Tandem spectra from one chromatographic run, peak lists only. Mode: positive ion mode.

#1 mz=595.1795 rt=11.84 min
mz[592.896]=382
mz[592.614]=301
mz[592.537]=500
mz[592.389]=324
mz[591.491]=338
mz[579.356]=301
mz[576.562]=434
mz[549.261]=316
mz[539.600]=566
mz[538.584]=360
mz[526.289]=757
mz[525.284]=1000
mz[492.516]=346
mz[466.521]=309
mz[461.022]=316
mz[456.831]=566
mz[451.271]=294
mz[433.233]=287
mz[430.945]=463
mz[393.038]=294
mz[392.931]=287
mz[362.916]=324
mz[344.979]=287
mz[327.211]=338
mz[315.180]=294
mz[310.870]=331
mz[310.309]=294
mz[298.314]=316
mz[295.194]=375
mz[282.319]=515
mz[275.146]=309
mz[252.874]=537
mz[185.898]=331
mz[158.964]=618
mz[157.097]=294
mz[147.995]=287

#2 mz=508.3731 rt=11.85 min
mz[506.525]=330
mz[506.304]=352
mz[471.107]=253
mz[469.323]=379
mz[468.996]=231
mz[465.512]=264
mz[464.520]=214
mz[443.169]=231
mz[441.297]=1000
mz[439.219]=286
mz[439.146]=214
mz[438.237]=528
mz[437.233]=434
mz[409.148]=291
mz[381.193]=214
mz[379.826]=225
mz[375.232]=225
mz[343.170]=280
mz[304.110]=247
mz[285.296]=269
mz[284.296]=665
mz[270.313]=385
mz[265.950]=451
mz[257.265]=418
mz[256.260]=857
mz[243.135]=253
mz[227.127]=220
mz[226.947]=258
mz[175.052]=242
mz[172.110]=368
mz[158.964]=247
mz[155.066]=286
mz[135.008]=269
mz[122.105]=434

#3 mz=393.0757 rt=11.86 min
mz[393.073]=276
mz[391.202]=520
mz[390.313]=252
mz[390.253]=378
mz[390.182]=622
mz[328.159]=331
mz[313.145]=441
mz[285.058]=331
mz[256.060]=449
mz[227.962]=394
mz[226.952]=1000
mz[197.157]=394
mz[167.036]=378
mz[158.962]=685
mz[149.029]=402

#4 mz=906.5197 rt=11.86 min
mz[904.570]=281
mz[903.563]=499
mz[839.432]=90
mz[772.868]=87
mz[771.873]=92
mz[769.372]=102
mz[703.871]=83
mz[702.865]=224
mz[637.424]=132
mz[635.881]=117
mz[634.874]=136
mz[634.411]=104
mz[573.860]=96
mz[566.890]=137
mz[498.904]=262
mz[495.582]=134
mz[432.922]=117
mz[430.912]=316
mz[427.214]=104
mz[401.947]=89
mz[398.069]=85
mz[396.407]=87
mz[362.929]=282
mz[357.067]=92
mz[345.230]=83
mz[298.204]=105
mz[296.858]=109
mz[294.937]=89
mz[286.997]=83
mz[273.050]=85
mz[265.957]=85
mz[226.952]=1000
mz[201.956]=92
mz[158.960]=222
mz[136.005]=79
mz[122.096]=89

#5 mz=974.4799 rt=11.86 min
mz[972.575]=88
mz[971.572]=124
mz[906.850]=84
mz[838.829]=267
mz[802.008]=75
mz[784.508]=75
mz[736.564]=80
mz[704.888]=75
mz[702.862]=227
mz[673.874]=80
mz[647.099]=84
mz[634.873]=118
mz[632.384]=88
mz[620.876]=88
mz[605.893]=75
mz[566.889]=177
mz[561.446]=76
mz[557.046]=80
mz[539.228]=75
mz[508.914]=78
mz[469.285]=92
mz[467.511]=80
mz[465.520]=98
mz[455.195]=94
mz[446.187]=84
mz[435.880]=82
mz[430.915]=194
mz[363.319]=116
mz[362.929]=371
mz[302.980]=88
mz[294.937]=118
mz[266.964]=124
mz[238.183]=80
mz[227.952]=86
mz[226.952]=1000
mz[158.966]=149

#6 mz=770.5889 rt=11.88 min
mz[767.441]=104
mz[766.557]=108
mz[764.410]=75
mz[758.610]=79
mz[737.257]=66
mz[714.506]=81
mz[702.850]=114
mz[647.404]=73
mz[641.573]=71
mz[635.402]=68
mz[634.877]=199
mz[634.401]=89
mz[625.264]=70
mz[612.924]=68
mz[566.896]=195
mz[503.215]=71
mz[499.902]=151
mz[498.901]=389
mz[479.116]=81
mz[437.199]=70
mz[436.945]=126
mz[430.911]=377
mz[405.129]=68
mz[397.903]=66
mz[363.946]=65
mz[362.933]=255
mz[329.910]=73
mz[271.127]=70
mz[262.125]=86
mz[243.086]=68
mz[242.926]=83
mz[227.959]=126
mz[226.953]=1000
mz[158.964]=285
mz[156.985]=68
mz[109.083]=84

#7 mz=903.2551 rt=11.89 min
mz[901.594]=80
mz[828.880]=80
mz[773.273]=73
mz[770.858]=287
mz[767.820]=71
mz[707.464]=69
mz[704.878]=69
mz[702.866]=93
mz[702.386]=69
mz[694.931]=84
mz[694.821]=80
mz[669.180]=75
mz[634.882]=197
mz[625.762]=80
mz[592.835]=73
mz[576.263]=75
mz[562.793]=90
mz[498.899]=144
mz[490.955]=84
mz[471.293]=68
mz[469.938]=73
mz[430.916]=212
mz[394.405]=82
mz[363.957]=75
mz[362.927]=181
mz[312.301]=73
mz[294.940]=75
mz[283.263]=80
mz[266.966]=86
mz[265.961]=71
mz[261.134]=79
mz[227.956]=73
mz[226.954]=1000
mz[189.085]=80
mz[158.969]=68
mz[135.092]=84

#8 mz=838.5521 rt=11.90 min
mz[838.550]=93
mz[836.738]=72
mz[835.696]=96
mz[835.155]=74
mz[798.789]=78
mz[771.489]=90
mz[770.849]=212
mz[741.940]=66
mz[703.863]=85
mz[702.947]=78
mz[702.862]=309
mz[634.882]=318
mz[567.891]=101
mz[566.892]=379
mz[537.913]=103
mz[498.909]=146
mz[498.254]=71
mz[447.913]=122
mz[441.274]=87
mz[430.915]=282
mz[423.185]=68
mz[404.940]=88
mz[366.910]=69
mz[363.934]=69
mz[362.930]=153
mz[361.948]=68
mz[306.890]=66
mz[294.945]=107
mz[265.960]=122
mz[256.961]=87
mz[228.970]=85
mz[227.047]=69
mz[226.954]=1000
mz[158.964]=178
mz[125.950]=68
mz[90.975]=71

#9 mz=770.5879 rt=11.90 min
mz[768.495]=75
mz[766.532]=111
mz[752.510]=75
mz[730.432]=120
mz[704.122]=81
mz[702.867]=156
mz[701.395]=136
mz[699.519]=81
mz[634.868]=147
mz[567.914]=84
mz[566.890]=322
mz[498.904]=315
mz[469.938]=125
mz[440.159]=88
mz[437.174]=72
mz[432.936]=73
mz[431.915]=72
mz[430.917]=281
mz[405.306]=93
mz[401.940]=106
mz[362.927]=261
mz[362.194]=97
mz[320.247]=75
mz[311.250]=84
mz[306.166]=88
mz[303.157]=88
mz[299.051]=86
mz[290.105]=93
mz[271.990]=93
mz[266.967]=86
mz[265.971]=77
mz[227.962]=81
mz[226.952]=1000
mz[165.092]=89
mz[158.964]=403
mz[129.992]=84

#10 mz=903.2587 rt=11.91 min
mz[901.547]=75
mz[899.473]=67
mz[839.855]=68
mz[804.842]=83
mz[778.645]=81
mz[770.851]=216
mz[703.436]=70
mz[702.865]=215
mz[688.859]=72
mz[672.487]=70
mz[634.880]=195
mz[634.405]=73
mz[631.916]=70
mz[566.895]=237
mz[537.917]=65
mz[532.833]=80
mz[498.900]=94
mz[487.337]=67
mz[487.223]=72
mz[430.917]=151
mz[427.865]=88
mz[411.447]=81
mz[388.868]=86
mz[364.892]=68
mz[362.928]=192
mz[320.881]=63
mz[294.940]=73
mz[288.920]=68
mz[265.959]=96
mz[253.063]=70
mz[247.212]=63
mz[245.877]=91
mz[242.931]=73
mz[226.955]=1000
mz[158.967]=241
mz[129.994]=99

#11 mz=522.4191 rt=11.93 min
mz[520.818]=352
mz[520.584]=448
mz[520.532]=464
mz[520.468]=328
mz[520.331]=400
mz[519.562]=528
mz[519.474]=1000
mz[519.315]=328
mz[488.334]=576
mz[485.798]=328
mz[482.331]=440
mz[477.161]=352
mz[458.948]=472
mz[457.836]=424
mz[456.322]=360
mz[455.312]=480
mz[448.975]=344
mz[411.132]=344
mz[407.367]=336
mz[388.850]=584
mz[320.863]=328
mz[272.101]=360
mz[271.316]=632
mz[270.317]=688
mz[265.166]=328
mz[254.280]=320
mz[248.098]=352
mz[232.103]=328
mz[218.106]=368
mz[184.887]=632
mz[156.985]=344
mz[133.085]=696

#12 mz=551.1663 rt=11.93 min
mz[549.435]=182
mz[549.359]=542
mz[548.949]=182
mz[548.609]=206
mz[548.530]=192
mz[548.356]=318
mz[515.255]=238
mz[510.559]=234
mz[508.543]=663
mz[506.268]=201
mz[504.251]=206
mz[503.243]=215
mz[487.046]=210
mz[481.318]=182
mz[481.259]=1000
mz[470.325]=192
mz[418.066]=206
mz[379.935]=201
mz[296.327]=178
mz[295.061]=192
mz[287.154]=178
mz[269.066]=187
mz[268.296]=182
mz[255.288]=262
mz[254.317]=262
mz[254.283]=210
mz[239.028]=248
mz[232.131]=224
mz[228.064]=206
mz[226.953]=364
mz[199.105]=196
mz[194.981]=257
mz[190.131]=299
mz[158.969]=224
mz[155.066]=182
mz[83.093]=192

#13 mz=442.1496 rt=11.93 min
mz[440.471]=917
mz[440.296]=600
mz[440.251]=850
mz[439.512]=617
mz[439.470]=700
mz[439.330]=483
mz[439.244]=567
mz[439.209]=516
mz[399.246]=583
mz[353.220]=650
mz[268.296]=600
mz[243.182]=583
mz[226.953]=1000

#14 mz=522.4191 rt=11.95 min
mz[520.584]=620
mz[520.535]=1000
mz[520.327]=707
mz[519.575]=511
mz[519.315]=554
mz[519.168]=609
mz[504.317]=533
mz[503.302]=848
mz[492.308]=435
mz[492.277]=489
mz[486.360]=696
mz[485.786]=522
mz[485.281]=500
mz[483.372]=435
mz[459.336]=457
mz[455.314]=696
mz[455.263]=478
mz[441.297]=848
mz[437.240]=522
mz[419.230]=522
mz[379.171]=478
mz[371.225]=446
mz[355.201]=554
mz[349.195]=522
mz[331.850]=435
mz[321.059]=522
mz[320.866]=457
mz[294.938]=533
mz[271.315]=511
mz[270.313]=805
mz[226.957]=642
mz[177.051]=577
mz[161.116]=478
mz[142.940]=446

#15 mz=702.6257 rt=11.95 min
mz[700.634]=168
mz[700.421]=80
mz[699.960]=76
mz[698.975]=91
mz[662.376]=76
mz[637.530]=108
mz[637.418]=143
mz[636.426]=89
mz[635.427]=115
mz[633.519]=93
mz[579.352]=86
mz[569.307]=106
mz[566.887]=281
mz[501.871]=78
mz[498.899]=393
mz[470.338]=95
mz[431.918]=132
mz[430.914]=929
mz[379.178]=91
mz[371.091]=82
mz[362.932]=320
mz[359.218]=80
mz[353.096]=97
mz[325.058]=106
mz[271.067]=82
mz[270.288]=82
mz[265.956]=93
mz[235.130]=80
mz[228.963]=86
mz[226.952]=1000
mz[225.896]=80
mz[206.879]=86
mz[173.099]=93
mz[158.964]=430
mz[145.894]=84
mz[81.967]=108

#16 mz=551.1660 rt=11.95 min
mz[549.616]=262
mz[549.342]=241
mz[549.156]=298
mz[548.678]=210
mz[532.570]=251
mz[509.601]=236
mz[509.548]=492
mz[508.539]=702
mz[505.149]=226
mz[503.250]=205
mz[486.295]=292
mz[483.271]=246
mz[482.267]=539
mz[481.260]=1000
mz[467.184]=241
mz[466.569]=205
mz[465.241]=205
mz[461.035]=195
mz[437.785]=231
mz[385.213]=231
mz[362.924]=231
mz[354.335]=205
mz[282.276]=236
mz[281.948]=226
mz[254.289]=385
mz[228.019]=241
mz[226.959]=277
mz[223.093]=241
mz[214.124]=226
mz[210.109]=231
mz[189.090]=210
mz[184.109]=221
mz[173.922]=221
mz[156.078]=277
mz[155.068]=205
mz[113.943]=262

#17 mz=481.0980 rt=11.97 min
mz[479.270]=168
mz[479.234]=240
mz[478.731]=186
mz[478.505]=148
mz[478.314]=189
mz[478.178]=151
mz[477.321]=155
mz[463.465]=151
mz[442.293]=323
mz[441.299]=1000
mz[439.459]=148
mz[438.459]=227
mz[436.985]=175
mz[413.884]=158
mz[393.215]=175
mz[383.679]=148
mz[342.967]=165
mz[340.046]=161
mz[289.176]=158
mz[281.941]=148
mz[278.929]=148
mz[275.089]=148
mz[270.975]=161
mz[265.958]=148
mz[243.939]=161
mz[233.129]=182
mz[226.951]=264
mz[209.043]=165
mz[150.131]=151
mz[127.110]=151

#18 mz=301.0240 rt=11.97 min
mz[299.353]=695
mz[299.222]=1000
mz[299.101]=576
mz[283.193]=729
mz[257.096]=593
mz[233.990]=678
mz[232.980]=627
mz[187.053]=712
mz[184.885]=644
mz[133.086]=881

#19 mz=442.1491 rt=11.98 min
mz[440.237]=1000
mz[440.003]=604
mz[439.489]=828
mz[439.334]=845
mz[439.302]=569
mz[439.244]=552
mz[399.224]=672
mz[385.397]=638
mz[371.252]=862
mz[351.691]=742
mz[306.942]=655
mz[299.160]=742
mz[288.158]=776
mz[273.060]=759
mz[262.102]=707

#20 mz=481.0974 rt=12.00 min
mz[479.324]=432
mz[479.248]=225
mz[478.502]=213
mz[478.323]=201
mz[467.365]=266
mz[455.956]=367
mz[451.250]=278
mz[443.312]=243
mz[443.048]=237
mz[442.297]=799
mz[441.296]=1000
mz[438.469]=178
mz[417.171]=320
mz[413.271]=503
mz[413.241]=207
mz[411.196]=207
mz[384.210]=272
mz[372.158]=326
mz[342.219]=296
mz[293.177]=249
mz[268.299]=320
mz[256.261]=260
mz[243.941]=172
mz[199.093]=231
mz[197.090]=296
mz[177.115]=254
mz[123.114]=237
mz[103.071]=349

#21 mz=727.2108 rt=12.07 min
mz[725.599]=171
mz[725.137]=224
mz[716.470]=171
mz[686.438]=565
mz[685.497]=187
mz[685.436]=1000
mz[665.182]=158
mz[659.389]=171
mz[657.359]=187
mz[656.862]=187
mz[646.771]=219
mz[641.391]=158
mz[593.809]=158
mz[576.477]=163
mz[541.134]=199
mz[540.898]=183
mz[525.310]=191
mz[507.335]=203
mz[500.909]=199
mz[470.952]=183
mz[420.881]=163
mz[401.939]=158
mz[391.174]=195
mz[354.894]=232
mz[352.898]=171
mz[314.111]=163
mz[294.947]=219
mz[268.955]=163
mz[244.164]=183
mz[243.943]=219
mz[227.956]=171
mz[226.955]=341
mz[225.116]=211
mz[173.149]=163
mz[165.095]=163
mz[134.999]=191

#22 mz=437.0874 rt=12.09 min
mz[435.293]=345
mz[435.228]=988
mz[435.180]=369
mz[434.270]=345
mz[390.135]=500
mz[379.209]=488
mz[369.291]=476
mz[355.985]=452
mz[346.062]=667
mz[337.102]=631
mz[326.340]=440
mz[321.126]=464
mz[302.969]=560
mz[200.145]=536
mz[184.888]=1000
mz[150.031]=714
mz[149.026]=536
mz[108.081]=500

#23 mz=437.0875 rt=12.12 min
mz[434.287]=337
mz[434.248]=1000
mz[434.208]=465
mz[375.259]=407
mz[375.208]=500
mz[371.157]=791
mz[371.120]=314
mz[368.309]=500
mz[353.092]=605
mz[344.132]=430
mz[321.872]=628
mz[304.982]=558
mz[300.965]=849
mz[221.005]=535
mz[219.861]=628
mz[219.118]=779
mz[165.010]=430
mz[163.001]=593
mz[150.026]=489
mz[134.997]=407
mz[129.989]=477
mz[97.106]=489
mz[51.917]=419

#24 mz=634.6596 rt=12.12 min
mz[632.555]=82
mz[632.463]=87
mz[626.950]=78
mz[613.360]=78
mz[594.603]=78
mz[570.309]=156
mz[569.314]=329
mz[564.903]=84
mz[527.301]=80
mz[498.902]=160
mz[491.518]=76
mz[477.834]=78
mz[431.922]=205
mz[430.912]=1000
mz[430.854]=95
mz[401.929]=87
mz[394.218]=84
mz[380.179]=78
mz[363.921]=160
mz[363.000]=105
mz[362.928]=508
mz[357.831]=91
mz[336.992]=87
mz[327.218]=86
mz[315.194]=82
mz[309.279]=80
mz[301.212]=131
mz[294.938]=148
mz[283.265]=97
mz[259.098]=76
mz[226.952]=789
mz[194.997]=91
mz[189.087]=74
mz[161.023]=103
mz[158.964]=698
mz[93.112]=120

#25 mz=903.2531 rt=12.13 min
mz[900.518]=78
mz[771.915]=106
mz[770.858]=237
mz[703.861]=91
mz[702.861]=290
mz[662.437]=76
mz[636.429]=76
mz[635.872]=150
mz[634.881]=314
mz[631.443]=87
mz[566.893]=205
mz[540.901]=80
mz[537.251]=83
mz[535.324]=81
mz[522.608]=91
mz[499.906]=78
mz[498.891]=169
mz[474.928]=74
mz[459.071]=78
mz[430.909]=83
mz[426.136]=74
mz[397.033]=76
mz[362.930]=434
mz[306.248]=81
mz[305.963]=102
mz[294.938]=205
mz[289.023]=85
mz[265.958]=153
mz[242.921]=89
mz[228.963]=74
mz[227.951]=182
mz[226.953]=1000
mz[165.015]=85
mz[159.966]=89
mz[158.967]=225
mz[148.114]=83

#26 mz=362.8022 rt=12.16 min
mz[361.272]=118
mz[361.228]=72
mz[361.145]=61
mz[361.084]=55
mz[360.264]=78
mz[360.136]=47
mz[337.161]=67
mz[305.211]=70
mz[305.156]=76
mz[295.003]=64
mz[294.214]=60
mz[291.047]=53
mz[266.997]=75
mz[253.063]=102
mz[228.954]=76
mz[227.957]=78
mz[226.952]=1000
mz[195.117]=76
mz[159.977]=60
mz[158.964]=519
mz[129.987]=82
mz[67.045]=56

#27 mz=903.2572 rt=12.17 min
mz[900.969]=91
mz[900.647]=87
mz[836.695]=83
mz[836.655]=85
mz[821.549]=81
mz[784.586]=97
mz[771.567]=85
mz[770.851]=190
mz[735.921]=95
mz[702.869]=331
mz[634.876]=254
mz[583.883]=83
mz[566.892]=246
mz[498.909]=127
mz[498.839]=109
mz[494.563]=119
mz[486.804]=93
mz[469.923]=85
mz[447.285]=81
mz[440.383]=83
mz[430.912]=216
mz[425.878]=99
mz[362.924]=260
mz[311.294]=87
mz[295.249]=91
mz[294.940]=256
mz[294.214]=113
mz[283.267]=149
mz[277.210]=91
mz[265.963]=91
mz[242.986]=97
mz[242.938]=121
mz[226.952]=1000
mz[218.924]=85
mz[158.967]=97
mz[143.188]=89

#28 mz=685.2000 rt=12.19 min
mz[685.207]=88
mz[683.432]=1000
mz[682.642]=55
mz[681.949]=51
mz[648.451]=49
mz[644.520]=54
mz[634.895]=46
mz[619.521]=106
mz[605.912]=51
mz[582.312]=57
mz[543.080]=50
mz[507.151]=57
mz[430.077]=46
mz[429.087]=110
mz[419.010]=54
mz[411.233]=47
mz[360.028]=46
mz[344.011]=48
mz[342.025]=47
mz[341.038]=52
mz[339.988]=46
mz[296.992]=46
mz[285.010]=57
mz[281.053]=54
mz[271.082]=49
mz[267.189]=56
mz[267.003]=60
mz[265.970]=48
mz[260.086]=48
mz[257.097]=72
mz[240.091]=51
mz[239.093]=62
mz[226.949]=104
mz[158.967]=55
mz[150.129]=45
mz[136.112]=48

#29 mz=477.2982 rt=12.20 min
mz[477.292]=695
mz[475.381]=542
mz[475.324]=695
mz[475.248]=847
mz[474.739]=1000
mz[474.322]=966
mz[445.326]=881
mz[441.759]=627
mz[431.222]=746
mz[397.280]=695
mz[359.864]=678
mz[345.086]=593
mz[329.147]=678
mz[295.174]=678
mz[261.137]=627
mz[243.940]=644
mz[217.085]=729
mz[189.123]=661
mz[158.964]=847

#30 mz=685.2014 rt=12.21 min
mz[683.593]=55
mz[683.434]=1000
mz[650.380]=49
mz[639.518]=46
mz[621.431]=48
mz[620.538]=62
mz[620.442]=48
mz[619.533]=53
mz[615.345]=56
mz[614.342]=65
mz[599.326]=53
mz[566.965]=46
mz[515.916]=53
mz[496.263]=92
mz[490.082]=67
mz[469.923]=64
mz[430.091]=74
mz[429.087]=128
mz[411.976]=46
mz[378.881]=53
mz[363.175]=44
mz[362.930]=84
mz[359.013]=44
mz[355.071]=59
mz[344.171]=54
mz[318.152]=44
mz[281.048]=45
mz[243.944]=77
mz[243.173]=51
mz[239.090]=46
mz[226.954]=185
mz[213.019]=50
mz[158.966]=77
mz[152.030]=45
mz[147.066]=48
mz[90.979]=48

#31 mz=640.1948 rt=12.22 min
mz[638.692]=287
mz[637.403]=692
mz[617.435]=294
mz[602.854]=259
mz[594.978]=266
mz[593.586]=301
mz[571.328]=294
mz[570.320]=1000
mz[569.314]=601
mz[553.309]=259
mz[503.229]=308
mz[488.119]=308
mz[473.192]=266
mz[469.933]=399
mz[460.938]=392
mz[459.525]=392
mz[419.231]=287
mz[400.970]=280
mz[395.176]=336
mz[369.094]=322
mz[330.290]=259
mz[314.344]=329
mz[311.301]=287
mz[304.993]=329
mz[283.264]=364
mz[265.962]=329
mz[233.075]=259
mz[227.128]=259
mz[226.953]=287
mz[217.070]=301
mz[171.063]=371
mz[158.962]=280
mz[137.128]=273
mz[132.986]=252
mz[122.098]=413
mz[108.081]=266

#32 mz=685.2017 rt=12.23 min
mz[683.433]=1000
mz[440.204]=149

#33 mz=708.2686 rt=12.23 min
mz[666.465]=21
mz[665.460]=106
mz[664.457]=399
mz[663.454]=778
mz[609.397]=44
mz[608.388]=134
mz[607.389]=162
mz[596.241]=20
mz[553.334]=78
mz[552.332]=258
mz[551.328]=710
mz[508.959]=23
mz[498.271]=21
mz[497.267]=85
mz[496.269]=307
mz[495.266]=1000
mz[441.209]=39
mz[440.207]=76
mz[439.204]=227
mz[384.146]=26
mz[383.144]=50
mz[364.166]=21
mz[308.120]=32
mz[226.957]=23

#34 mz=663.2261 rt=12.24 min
mz[661.615]=66
mz[661.407]=72
mz[661.339]=82
mz[609.383]=70
mz[608.388]=164
mz[607.389]=163
mz[598.483]=69
mz[595.483]=65
mz[595.376]=86
mz[592.834]=69
mz[552.357]=78
mz[551.324]=173
mz[541.533]=78
mz[496.341]=63
mz[496.271]=172
mz[495.270]=1000
mz[493.153]=72
mz[491.387]=76
mz[473.270]=65
mz[441.211]=110
mz[440.208]=309
mz[439.203]=664
mz[391.182]=63
mz[383.140]=201
mz[363.188]=85
mz[362.925]=224
mz[344.218]=66
mz[320.860]=66
mz[311.283]=89
mz[307.106]=73
mz[256.966]=65
mz[252.880]=72
mz[245.141]=67
mz[226.952]=191
mz[184.118]=76
mz[158.966]=78

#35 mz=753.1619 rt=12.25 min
mz[751.490]=127
mz[713.381]=114
mz[712.380]=354
mz[711.379]=776
mz[710.385]=766
mz[709.382]=1000
mz[706.368]=76
mz[701.684]=93
mz[694.336]=91
mz[693.353]=107
mz[687.437]=253
mz[686.440]=659
mz[685.941]=74
mz[685.435]=988
mz[684.458]=76
mz[684.415]=74
mz[679.446]=76
mz[634.871]=89
mz[620.847]=74
mz[548.129]=76
mz[495.272]=117
mz[447.891]=107
mz[335.224]=89
mz[332.104]=81
mz[305.208]=74
mz[294.946]=91
mz[274.895]=81
mz[265.972]=100
mz[228.956]=74
mz[227.962]=74
mz[226.951]=253
mz[222.814]=76
mz[220.175]=83
mz[217.108]=79
mz[158.965]=170
mz[94.066]=143

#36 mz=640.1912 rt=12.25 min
mz[638.683]=623
mz[638.300]=506
mz[637.359]=823
mz[636.572]=635
mz[594.604]=541
mz[574.300]=470
mz[569.315]=753
mz[558.480]=482
mz[556.244]=518
mz[553.300]=612
mz[553.258]=518
mz[527.380]=529
mz[522.596]=729
mz[509.188]=470
mz[455.145]=623
mz[439.140]=553
mz[395.185]=470
mz[372.162]=494
mz[362.929]=518
mz[342.211]=482
mz[338.347]=518
mz[337.001]=565
mz[311.300]=753
mz[303.202]=647
mz[302.011]=588
mz[294.935]=553
mz[283.256]=800
mz[268.241]=529
mz[265.963]=1000
mz[233.020]=529
mz[226.953]=764
mz[201.078]=494
mz[197.977]=600
mz[169.955]=541
mz[155.076]=576
mz[151.106]=482

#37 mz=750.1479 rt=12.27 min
mz[748.399]=40
mz[747.862]=92
mz[747.497]=50
mz[747.404]=48
mz[746.845]=136
mz[713.390]=66
mz[712.383]=355
mz[711.377]=644
mz[710.383]=584
mz[710.085]=52
mz[709.379]=1000
mz[694.354]=96
mz[693.348]=128
mz[687.443]=66
mz[686.439]=280
mz[686.127]=47
mz[685.434]=691
mz[683.440]=68
mz[683.305]=42
mz[663.449]=57
mz[552.341]=51
mz[551.334]=90
mz[547.946]=61
mz[525.260]=48
mz[496.275]=40
mz[495.266]=157
mz[440.209]=50
mz[439.202]=100
mz[419.743]=50
mz[419.250]=69
mz[384.206]=39
mz[295.105]=44
mz[270.000]=40
mz[252.091]=39
mz[242.927]=40
mz[226.956]=74

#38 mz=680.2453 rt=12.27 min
mz[677.510]=50
mz[677.440]=71
mz[669.654]=38
mz[667.832]=33
mz[666.465]=35
mz[665.455]=145
mz[664.540]=31
mz[664.454]=474
mz[663.529]=48
mz[663.452]=1000
mz[663.206]=30
mz[614.339]=39
mz[608.466]=30
mz[608.391]=46
mz[607.390]=161
mz[554.341]=50
mz[553.339]=61
mz[552.333]=118
mz[551.327]=438
mz[498.265]=40
mz[497.278]=44
mz[496.269]=288
mz[495.265]=798
mz[470.316]=31
mz[440.202]=80
mz[439.202]=215
mz[406.953]=33
mz[404.912]=33
mz[383.143]=36
mz[366.794]=31
mz[325.054]=32
mz[279.248]=35
mz[247.211]=31
mz[226.952]=94
mz[158.964]=51
mz[130.994]=35

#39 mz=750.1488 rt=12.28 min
mz[747.842]=30
mz[747.376]=31
mz[746.845]=48
mz[730.494]=20
mz[727.447]=22
mz[713.381]=34
mz[712.380]=223
mz[711.379]=577
mz[710.379]=444
mz[709.377]=1000
mz[696.354]=38
mz[694.351]=33
mz[693.351]=52
mz[687.446]=26
mz[686.438]=121
mz[685.432]=401
mz[683.437]=44
mz[665.460]=21
mz[664.451]=45
mz[663.450]=84
mz[656.314]=22
mz[653.328]=42
mz[609.413]=32
mz[608.389]=24
mz[551.321]=51
mz[523.619]=21
mz[496.269]=26
mz[495.264]=52
mz[462.121]=23
mz[432.789]=22
mz[419.752]=20
mz[387.210]=32
mz[242.930]=20
mz[226.950]=32

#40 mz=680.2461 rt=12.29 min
mz[678.407]=28
mz[677.428]=31
mz[668.696]=33
mz[665.457]=150
mz[664.453]=469
mz[663.451]=929
mz[642.418]=34
mz[636.414]=36
mz[616.568]=33
mz[613.346]=52
mz[609.394]=38
mz[608.387]=88
mz[607.387]=147
mz[597.338]=29
mz[553.323]=37
mz[552.331]=159
mz[552.021]=29
mz[551.327]=271
mz[497.270]=88
mz[496.267]=363
mz[495.264]=1000
mz[481.871]=31
mz[441.209]=50
mz[440.205]=71
mz[439.203]=226
mz[424.249]=31
mz[410.961]=31
mz[383.140]=85
mz[378.891]=28
mz[362.932]=29
mz[340.964]=31
mz[307.116]=27
mz[297.273]=30
mz[264.265]=44
mz[226.953]=44
mz[165.015]=40

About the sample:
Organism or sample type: Cyanobacteria
MS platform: maXis
Preparation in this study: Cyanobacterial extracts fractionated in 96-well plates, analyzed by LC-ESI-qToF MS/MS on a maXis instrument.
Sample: method: LC-ESI-qToF MS/MS, maXis
Study: Cyanobacteria
Repository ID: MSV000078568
